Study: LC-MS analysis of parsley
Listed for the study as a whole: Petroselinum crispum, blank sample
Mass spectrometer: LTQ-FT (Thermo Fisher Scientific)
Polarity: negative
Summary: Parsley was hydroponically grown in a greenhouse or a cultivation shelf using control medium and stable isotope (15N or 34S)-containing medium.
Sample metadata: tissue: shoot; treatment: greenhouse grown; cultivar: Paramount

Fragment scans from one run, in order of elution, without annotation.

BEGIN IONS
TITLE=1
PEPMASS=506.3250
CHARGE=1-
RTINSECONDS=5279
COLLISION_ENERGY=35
281.2496 100
END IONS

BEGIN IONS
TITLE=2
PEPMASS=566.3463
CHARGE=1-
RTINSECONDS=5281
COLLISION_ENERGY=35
506.2422 100
281.2182 3
END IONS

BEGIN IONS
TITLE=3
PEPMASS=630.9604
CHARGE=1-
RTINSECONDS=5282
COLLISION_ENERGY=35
612.6127 39
587.4207 56
586.4761 15
570.1823 22
563.1075 66
547.2237 28
546.3849 23
541.1106 20
494.0690 19
485.3094 18
481.0082 22
431.1831 30
381.1179 96
351.0757 30
331.0774 69
318.6601 15
281.1024 100
269.2262 36
END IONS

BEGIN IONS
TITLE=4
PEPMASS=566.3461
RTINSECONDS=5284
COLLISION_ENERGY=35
506.3319 100
281.3204 2
END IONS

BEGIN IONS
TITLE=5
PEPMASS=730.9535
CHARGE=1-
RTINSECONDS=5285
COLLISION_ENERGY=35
714.8453 45
712.6359 97
695.5363 31
684.4001 95
629.5147 25
576.1328 31
571.3920 46
548.3818 27
531.1484 75
505.7733 21
480.8983 37
388.0666 21
381.1061 42
331.1978 44
319.0870 29
293.1366 20
272.1094 22
269.0936 100
END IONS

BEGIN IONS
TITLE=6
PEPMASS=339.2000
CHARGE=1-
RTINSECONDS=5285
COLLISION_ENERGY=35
321.2466 28
311.1132 3
297.3521 3
295.3358 18
293.1409 3
277.1996 3
267.1354 4
253.1129 3
224.9559 2
212.1199 4
196.9961 4
184.0244 15
182.9268 100
170.0928 6
END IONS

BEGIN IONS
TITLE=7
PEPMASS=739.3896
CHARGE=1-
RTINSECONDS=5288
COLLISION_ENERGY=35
721.6087 2
720.8201 3
695.2186 2
693.3642 100
678.9012 2
638.6360 2
630.9819 3
597.3663 3
485.4875 2
461.3127 10
443.0658 4
225.1124 4
END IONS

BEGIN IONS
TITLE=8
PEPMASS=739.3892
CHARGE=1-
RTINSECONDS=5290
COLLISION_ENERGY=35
721.2488 3
693.3098 100
631.0892 2
461.2777 6
249.2475 10
END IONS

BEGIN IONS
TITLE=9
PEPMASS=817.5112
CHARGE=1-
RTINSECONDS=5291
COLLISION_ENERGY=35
799.8470 5
799.1269 6
771.1525 3
759.5436 4
633.9138 5
590.9005 4
581.7820 4
563.5174 3
562.3286 11
561.4369 79
538.4081 14
537.3740 100
505.3754 12
488.9012 3
487.3660 3
431.4272 5
413.3309 4
329.2408 10
END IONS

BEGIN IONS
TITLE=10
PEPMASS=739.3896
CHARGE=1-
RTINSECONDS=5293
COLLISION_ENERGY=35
721.5602 2
693.3362 100
461.2679 10
443.4525 2
249.2598 6
END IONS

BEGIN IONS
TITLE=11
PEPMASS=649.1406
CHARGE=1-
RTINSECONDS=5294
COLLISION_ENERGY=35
631.4565 4
629.2365 6
613.5312 5
606.0884 3
605.2064 100
603.4808 9
594.5649 3
592.3653 10
589.1349 3
587.6314 4
586.8546 4
585.2932 3
566.0391 4
547.2923 4
525.3319 3
520.2411 3
381.4270 4
226.0971 4
END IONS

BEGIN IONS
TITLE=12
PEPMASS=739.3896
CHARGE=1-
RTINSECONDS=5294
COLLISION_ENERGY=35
722.0577 5
720.9154 2
694.1920 100
680.4601 5
639.4921 3
630.7598 2
554.5807 2
461.8331 9
443.2263 3
249.1294 4
END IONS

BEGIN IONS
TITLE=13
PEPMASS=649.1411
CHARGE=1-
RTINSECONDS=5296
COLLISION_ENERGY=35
631.8991 4
631.2366 3
630.2723 3
613.6464 4
606.2031 3
605.2148 100
603.3322 6
563.6010 3
555.5453 3
545.7213 3
543.7911 2
495.2081 2
469.3939 2
465.3349 4
448.4846 3
435.8036 3
431.4977 3
347.1913 4
END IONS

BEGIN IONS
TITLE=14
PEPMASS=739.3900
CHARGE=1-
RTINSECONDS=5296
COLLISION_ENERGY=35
696.0313 5
694.4423 100
693.7960 9
678.9151 3
593.6064 4
462.4568 3
461.4678 2
444.4091 3
443.4529 2
436.4632 2
END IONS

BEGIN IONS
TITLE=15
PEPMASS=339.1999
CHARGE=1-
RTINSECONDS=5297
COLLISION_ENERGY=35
323.2194 3
321.2681 21
311.3126 3
295.2534 18
267.2928 2
239.0525 7
212.0681 4
198.0641 2
183.9702 10
182.9469 100
169.8843 4
END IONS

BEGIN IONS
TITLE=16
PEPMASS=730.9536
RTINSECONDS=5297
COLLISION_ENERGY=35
713.5484 100
712.9145 31
709.2296 51
687.0021 20
686.3327 43
684.5706 39
683.5693 18
652.2287 50
535.1349 25
530.8873 52
481.1080 27
418.9570 36
403.4190 25
381.2209 18
331.0417 40
325.2487 79
280.8987 20
269.2750 54
END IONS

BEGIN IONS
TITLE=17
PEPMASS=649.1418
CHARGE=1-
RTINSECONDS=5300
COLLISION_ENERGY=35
631.5671 6
630.7349 3
605.1143 100
589.2674 5
561.5900 5
554.2225 2
543.6531 2
483.4908 3
396.8173 3
312.9555 5
END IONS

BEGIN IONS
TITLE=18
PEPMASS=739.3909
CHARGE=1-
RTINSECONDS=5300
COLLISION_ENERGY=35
722.1906 5
721.1325 3
694.3760 100
680.2519 4
676.9893 4
661.8915 3
653.5649 2
281.1909 3
250.2346 3
END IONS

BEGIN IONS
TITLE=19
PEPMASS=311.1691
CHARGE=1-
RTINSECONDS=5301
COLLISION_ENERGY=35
293.3072 46
275.1988 3
269.2596 4
267.2816 27
265.1958 4
253.0832 4
249.2629 10
198.1969 3
197.1551 4
194.8986 3
184.9943 13
184.0121 90
183.0856 100
170.1521 5
END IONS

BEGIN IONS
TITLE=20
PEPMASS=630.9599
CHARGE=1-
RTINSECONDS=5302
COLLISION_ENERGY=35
613.2263 37
612.4497 49
594.4315 45
585.4474 50
584.5415 44
568.1462 23
563.0947 66
550.0051 20
488.5129 21
481.0318 28
430.9774 41
424.1614 19
381.0282 80
337.3636 20
331.1260 100
319.0938 54
281.1117 47
269.1064 33
END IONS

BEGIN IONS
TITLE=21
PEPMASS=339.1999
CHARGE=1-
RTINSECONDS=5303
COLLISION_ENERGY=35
324.2198 3
323.2619 6
321.2039 20
311.2941 5
297.2398 2
295.1778 30
293.1090 2
279.0550 6
275.3431 6
268.1635 3
267.1391 2
239.1594 5
225.1968 2
212.0998 3
197.0128 4
183.9716 9
182.9800 100
170.0061 6
END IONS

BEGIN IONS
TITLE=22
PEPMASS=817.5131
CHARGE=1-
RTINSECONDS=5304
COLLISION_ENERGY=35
799.2151 23
796.8348 3
775.3210 7
757.5371 6
753.7933 4
618.8506 8
617.5307 9
562.4207 12
561.4095 100
555.4074 4
539.5272 4
538.4008 23
537.3713 98
505.2849 13
487.0252 4
431.1801 16
413.3030 8
381.0534 4
END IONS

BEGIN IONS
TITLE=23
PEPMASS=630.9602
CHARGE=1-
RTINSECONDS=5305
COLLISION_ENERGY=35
612.6050 49
594.3469 7
587.1606 10
585.2387 25
563.3166 40
555.4775 6
485.2622 8
459.4405 15
448.5038 15
442.5050 7
430.9419 11
414.4370 11
381.1407 49
331.1171 36
319.0268 22
281.0663 100
219.0662 28
215.1170 7
END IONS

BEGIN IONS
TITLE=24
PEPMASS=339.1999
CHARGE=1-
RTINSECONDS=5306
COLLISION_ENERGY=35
323.1033 5
321.3167 23
311.3458 6
295.1912 40
275.1111 6
271.0316 2
267.3079 9
212.0256 7
211.0487 2
197.0616 4
185.2004 3
183.9714 11
183.0147 100
169.9097 7
END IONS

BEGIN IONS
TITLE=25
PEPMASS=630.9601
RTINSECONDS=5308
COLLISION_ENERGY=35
612.3813 22
602.2734 10
595.4102 11
593.4979 10
571.2858 16
563.1921 62
546.4263 15
541.3369 10
481.2587 15
430.9245 41
381.0525 67
351.0626 15
333.2625 24
330.8757 100
318.9518 30
281.0085 37
279.3053 10
243.2296 10
END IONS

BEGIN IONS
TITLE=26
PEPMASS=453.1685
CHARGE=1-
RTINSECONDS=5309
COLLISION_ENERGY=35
435.4933 24
434.8077 15
417.3801 7
409.4516 12
408.3474 10
407.3963 45
399.0883 14
393.3786 5
391.4770 12
381.3354 5
373.1942 7
355.2252 32
339.2927 14
337.2729 4
329.1091 4
299.3033 7
255.2952 9
175.0282 100
END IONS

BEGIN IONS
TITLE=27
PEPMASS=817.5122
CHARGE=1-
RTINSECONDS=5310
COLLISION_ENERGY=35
772.8618 5
757.1263 5
731.2367 4
719.7197 3
671.2492 2
608.0896 3
579.4243 4
562.3631 7
561.3000 50
538.4343 6
537.4641 100
509.2268 3
505.2391 12
503.5558 3
431.3665 5
413.3678 8
349.0255 3
329.2383 3
END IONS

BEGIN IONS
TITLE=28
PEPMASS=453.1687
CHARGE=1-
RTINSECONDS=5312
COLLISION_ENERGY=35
435.3542 25
434.1969 4
433.3416 5
417.0468 16
409.3823 25
408.4755 6
407.3532 64
399.0630 24
395.3800 6
391.3465 20
381.6699 10
357.3755 8
355.2709 54
339.2050 24
323.1545 3
313.2630 18
255.2681 10
175.0274 100
END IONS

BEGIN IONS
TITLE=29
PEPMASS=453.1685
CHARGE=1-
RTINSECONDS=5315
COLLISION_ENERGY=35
435.3914 22
434.6843 8
417.0092 8
409.4442 7
408.3522 10
407.3298 58
398.8809 26
393.1683 4
391.4246 13
368.8964 4
355.2089 38
353.0160 3
343.2120 3
339.2477 9
313.0933 5
311.1590 3
255.2255 11
175.0120 100
END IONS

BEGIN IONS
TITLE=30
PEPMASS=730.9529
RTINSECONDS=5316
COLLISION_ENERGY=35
721.4296 16
712.0964 50
708.5538 21
698.6711 18
684.4781 15
652.2676 100
626.5056 24
570.0828 30
541.4312 27
530.9990 28
480.8893 30
398.0132 14
381.1650 16
331.1612 18
325.3238 36
311.1879 30
281.0519 21
219.0502 28
END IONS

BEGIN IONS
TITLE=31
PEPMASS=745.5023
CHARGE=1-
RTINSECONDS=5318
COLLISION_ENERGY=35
730.6382 24
728.6117 21
702.3600 32
700.4532 41
682.0034 56
510.4980 25
509.4750 33
508.3164 23
490.4968 12
483.4222 14
466.4379 13
416.2818 14
415.2109 16
282.1699 16
281.2354 14
280.2364 88
279.2159 100
256.2219 48
END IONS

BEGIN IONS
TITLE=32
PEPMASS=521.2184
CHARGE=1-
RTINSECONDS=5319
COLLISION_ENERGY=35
506.4163 12
504.4104 20
503.3890 64
502.2791 53
477.3799 47
476.2831 18
449.0289 10
434.2206 17
433.1820 17
311.2522 12
285.0995 75
284.1178 31
270.1797 21
234.9922 100
213.1880 18
208.9334 58
191.1246 34
176.0766 17
END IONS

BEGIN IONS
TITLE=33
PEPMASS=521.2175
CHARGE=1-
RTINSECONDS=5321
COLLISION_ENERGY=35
506.2661 14
504.4302 16
503.5130 30
502.4764 33
477.3795 40
476.3289 19
467.4519 13
449.2587 11
434.4106 12
285.1701 87
283.9794 27
270.3199 12
235.0072 100
226.9975 21
209.1223 25
193.0552 11
191.0297 52
175.9760 10
END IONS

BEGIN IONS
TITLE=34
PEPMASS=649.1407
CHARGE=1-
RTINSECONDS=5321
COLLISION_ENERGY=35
631.3790 15
619.5291 4
608.9662 4
605.9894 3
605.1547 100
604.2878 10
602.8380 4
594.4330 4
589.1000 3
581.0338 3
565.2148 4
559.6323 4
533.4008 3
452.5312 4
447.4167 5
384.8863 3
370.1978 3
232.2185 3
END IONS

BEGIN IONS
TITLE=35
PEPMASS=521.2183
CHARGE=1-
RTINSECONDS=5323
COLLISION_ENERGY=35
504.4615 10
503.2742 35
502.3543 26
477.2112 15
476.5808 13
475.2184 18
434.2343 12
433.3281 9
311.1895 13
285.1199 60
284.2410 28
270.0262 13
269.1959 8
235.1330 100
209.0663 22
191.0235 29
176.1512 19
163.9612 18
END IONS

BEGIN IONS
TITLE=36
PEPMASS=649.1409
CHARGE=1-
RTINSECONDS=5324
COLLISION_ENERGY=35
631.5176 26
612.6158 7
610.4832 5
605.2437 100
603.5447 4
602.5516 5
601.6666 3
593.9655 6
591.5724 3
589.5008 6
587.3408 11
572.6747 3
568.2767 5
563.0305 3
537.0615 3
483.2726 4
411.7260 3
351.3727 3
END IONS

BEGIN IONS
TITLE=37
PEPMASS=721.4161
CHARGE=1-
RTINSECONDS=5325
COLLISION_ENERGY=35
703.3787 100
683.5562 3
677.4648 11
675.3283 6
609.5430 5
582.7121 3
527.2032 5
509.3010 4
485.4276 5
484.3822 7
483.3651 12
467.4934 9
457.5203 2
429.1391 3
391.3871 4
291.3526 12
256.2953 3
210.7949 3
END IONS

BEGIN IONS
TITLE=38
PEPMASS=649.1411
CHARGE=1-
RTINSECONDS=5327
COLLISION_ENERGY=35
631.5997 4
630.9413 5
629.3661 4
621.9639 3
611.4262 2
605.2278 100
604.2184 4
591.7865 2
587.4537 4
580.8546 2
573.3920 3
569.8448 4
477.3662 9
END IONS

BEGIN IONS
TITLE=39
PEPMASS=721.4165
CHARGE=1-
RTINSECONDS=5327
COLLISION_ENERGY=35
706.4957 2
703.4632 100
685.3277 3
677.4855 3
659.0074 4
609.2983 3
536.2772 2
485.4131 12
484.2032 9
483.2262 10
467.4781 5
466.6720 2
447.1177 4
291.3084 16
255.2240 21
250.9901 3
END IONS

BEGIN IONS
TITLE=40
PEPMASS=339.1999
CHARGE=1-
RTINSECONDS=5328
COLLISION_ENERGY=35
323.2874 6
321.2460 11
311.2675 4
295.2810 25
279.2142 3
275.2303 8
253.0254 3
239.0710 5
212.0838 3
197.2127 3
183.9969 12
182.9442 100
169.8332 6
END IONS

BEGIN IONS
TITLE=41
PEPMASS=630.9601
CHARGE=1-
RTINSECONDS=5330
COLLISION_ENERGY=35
613.1705 15
612.1092 19
588.3544 21
586.4942 13
585.2153 43
563.2680 62
558.0295 18
555.1606 14
528.4651 20
521.0132 17
430.9611 30
397.1703 15
381.0461 50
340.2021 28
331.0349 71
319.0804 44
281.1542 100
219.0745 15
END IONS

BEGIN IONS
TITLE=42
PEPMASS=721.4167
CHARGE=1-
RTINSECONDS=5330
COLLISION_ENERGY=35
703.5020 100
677.3726 10
663.4787 3
647.3499 4
635.3438 4
631.4688 2
609.4350 8
527.3571 8
509.3170 4
485.3888 8
484.3740 9
483.4623 9
467.4807 6
465.1736 3
461.2536 3
391.1085 4
291.3184 10
255.2596 15
END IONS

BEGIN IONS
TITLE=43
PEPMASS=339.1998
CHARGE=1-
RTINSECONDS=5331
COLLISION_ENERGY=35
323.1647 3
321.3787 19
311.0764 3
295.2213 16
293.0522 2
275.2898 3
267.2301 3
239.1658 5
225.0470 2
212.0344 6
184.0467 7
183.0457 100
169.9531 4
END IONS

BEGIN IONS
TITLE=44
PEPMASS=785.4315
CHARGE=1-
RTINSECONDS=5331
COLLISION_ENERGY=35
749.2632 39
740.9416 13
739.0888 23
733.4886 10
723.3346 16
717.7259 17
707.3197 10
655.4298 19
609.1883 53
500.6862 14
477.2537 16
455.3047 63
454.3046 100
429.1349 11
413.2493 11
383.4280 24
293.2373 10
284.0049 25
END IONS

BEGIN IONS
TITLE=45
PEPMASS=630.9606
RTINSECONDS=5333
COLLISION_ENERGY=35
612.7021 79
610.9999 20
586.5119 17
585.0928 34
563.2444 41
554.4064 20
515.7148 21
481.0399 23
431.0621 54
388.2649 20
381.1061 100
369.0667 28
340.3246 24
339.2408 19
331.0421 71
282.1800 35
280.9742 86
219.0051 28
END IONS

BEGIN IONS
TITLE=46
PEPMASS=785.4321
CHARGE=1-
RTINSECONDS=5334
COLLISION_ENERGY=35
767.0081 45
757.7510 19
751.7212 30
749.4338 15
740.9418 30
739.4489 38
727.3788 17
725.5653 40
717.2413 17
707.3224 21
689.6287 17
681.1856 13
665.0323 16
609.0501 21
455.2141 77
454.2762 100
440.2288 15
284.1576 17
END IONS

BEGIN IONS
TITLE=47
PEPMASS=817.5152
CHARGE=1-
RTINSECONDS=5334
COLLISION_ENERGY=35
799.1359 21
773.4418 4
771.2576 7
765.4369 2
759.0383 6
562.8581 2
562.2167 9
561.3603 90
555.4324 4
539.4133 4
538.4054 22
537.3846 100
520.4187 5
377.2042 2
END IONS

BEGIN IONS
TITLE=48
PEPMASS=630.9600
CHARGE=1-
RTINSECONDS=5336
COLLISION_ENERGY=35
613.4771 34
612.3193 21
597.1987 13
587.9783 17
584.0977 31
571.3257 27
563.2895 100
481.0580 13
456.3622 14
431.0311 15
381.0635 88
331.1835 78
319.0088 36
308.2214 13
299.1953 18
293.2796 19
281.0534 97
269.1661 30
END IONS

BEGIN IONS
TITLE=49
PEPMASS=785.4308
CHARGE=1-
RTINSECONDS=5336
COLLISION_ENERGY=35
767.5236 22
766.7397 26
749.5565 18
741.7479 13
709.4576 26
707.4018 14
679.4044 37
653.2182 12
641.8015 15
609.2382 34
567.7275 12
547.5421 30
509.4579 19
455.2888 45
454.2985 100
439.4680 17
401.1841 15
285.1542 14
END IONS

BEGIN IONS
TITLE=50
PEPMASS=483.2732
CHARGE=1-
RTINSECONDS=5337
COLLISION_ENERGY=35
465.3614 7
439.3358 2
437.3631 4
255.2448 100
227.1057 5
153.0369 5
END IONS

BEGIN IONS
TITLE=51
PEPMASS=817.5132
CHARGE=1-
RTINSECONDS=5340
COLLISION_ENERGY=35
799.4174 7
780.7206 3
757.5839 5
739.6739 2
680.9029 4
643.2217 3
617.2578 5
607.3248 4
602.8598 2
562.3081 6
561.3534 57
555.4404 9
538.4045 12
537.2481 100
505.4766 3
461.4874 3
388.1027 2
291.2304 3
END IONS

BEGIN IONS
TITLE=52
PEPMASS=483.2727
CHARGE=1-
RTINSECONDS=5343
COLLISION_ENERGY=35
465.4391 5
464.5384 3
439.3838 4
437.5002 2
423.4050 3
421.4077 4
395.2422 2
391.2514 3
255.2958 100
244.9069 2
227.1320 5
153.0051 4
END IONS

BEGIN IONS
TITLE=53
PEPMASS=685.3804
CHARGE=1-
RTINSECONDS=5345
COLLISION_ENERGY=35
667.1815 19
664.5583 6
649.5831 6
641.2695 8
638.9952 100
627.7239 5
625.2158 17
620.7376 7
615.0613 9
599.0528 8
497.5289 9
495.4651 5
443.4970 5
431.3358 5
414.0906 5
355.4274 5
279.2781 74
249.2714 44
END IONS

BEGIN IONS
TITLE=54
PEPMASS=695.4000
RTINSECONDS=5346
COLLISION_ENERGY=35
677.6446 3
659.5737 3
651.4130 4
649.4783 2
635.0453 3
630.9644 100
567.4495 3
463.2089 12
445.2979 5
279.2968 3
249.2492 4
END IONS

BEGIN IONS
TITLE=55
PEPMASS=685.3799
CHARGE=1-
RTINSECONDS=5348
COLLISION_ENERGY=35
667.1212 13
653.2360 4
641.6782 4
641.0469 14
639.6015 20
638.9365 100
625.2673 7
620.8934 3
613.3503 3
611.5443 5
609.3214 5
600.8818 3
580.8444 4
516.4647 8
484.7399 6
407.1622 10
401.3549 3
249.2495 22
END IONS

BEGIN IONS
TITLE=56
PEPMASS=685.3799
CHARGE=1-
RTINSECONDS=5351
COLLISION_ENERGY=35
669.3095 3
667.2905 9
657.5320 3
639.0786 100
624.4316 3
587.2740 3
580.2781 2
525.3101 3
485.0909 9
466.8777 3
440.9938 4
429.1909 3
407.1771 7
327.2731 4
283.2177 3
279.1118 22
255.3127 5
249.1264 37
END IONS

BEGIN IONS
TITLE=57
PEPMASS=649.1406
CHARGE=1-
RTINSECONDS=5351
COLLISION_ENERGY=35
631.6967 13
619.3131 2
605.3089 100
593.2211 6
589.6650 5
587.7650 4
583.0441 5
575.7706 4
561.7636 5
558.9084 3
533.5120 4
424.4200 2
356.4167 2
347.4243 3
END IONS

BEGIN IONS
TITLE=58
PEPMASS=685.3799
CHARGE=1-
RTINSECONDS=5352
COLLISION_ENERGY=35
668.6179 18
667.5709 7
642.0665 9
640.3320 100
639.7104 66
637.5422 5
623.5428 5
555.3493 5
499.5643 6
486.0305 12
467.9967 5
408.2797 18
388.8847 10
381.4661 9
319.3041 5
255.1673 28
250.2822 9
249.1801 76
END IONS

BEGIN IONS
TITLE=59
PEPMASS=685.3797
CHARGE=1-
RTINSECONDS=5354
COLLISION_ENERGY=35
668.4080 24
639.9019 100
626.1975 5
553.6373 6
543.7589 10
513.5014 5
486.1264 11
481.3207 4
456.2678 5
455.2101 6
423.6977 12
415.2017 5
408.3145 5
389.1501 4
369.2610 7
279.3023 62
250.2010 13
249.0930 40
END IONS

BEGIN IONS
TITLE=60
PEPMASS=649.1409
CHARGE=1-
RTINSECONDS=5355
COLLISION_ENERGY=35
631.4832 12
630.3464 4
614.9255 5
613.2998 6
612.2845 3
606.0560 4
605.2556 100
602.1255 3
587.8812 4
586.4339 8
482.4447 5
478.4335 9
384.3343 2
331.3159 2
319.1714 2
311.3514 2
260.8906 5
255.2620 2
END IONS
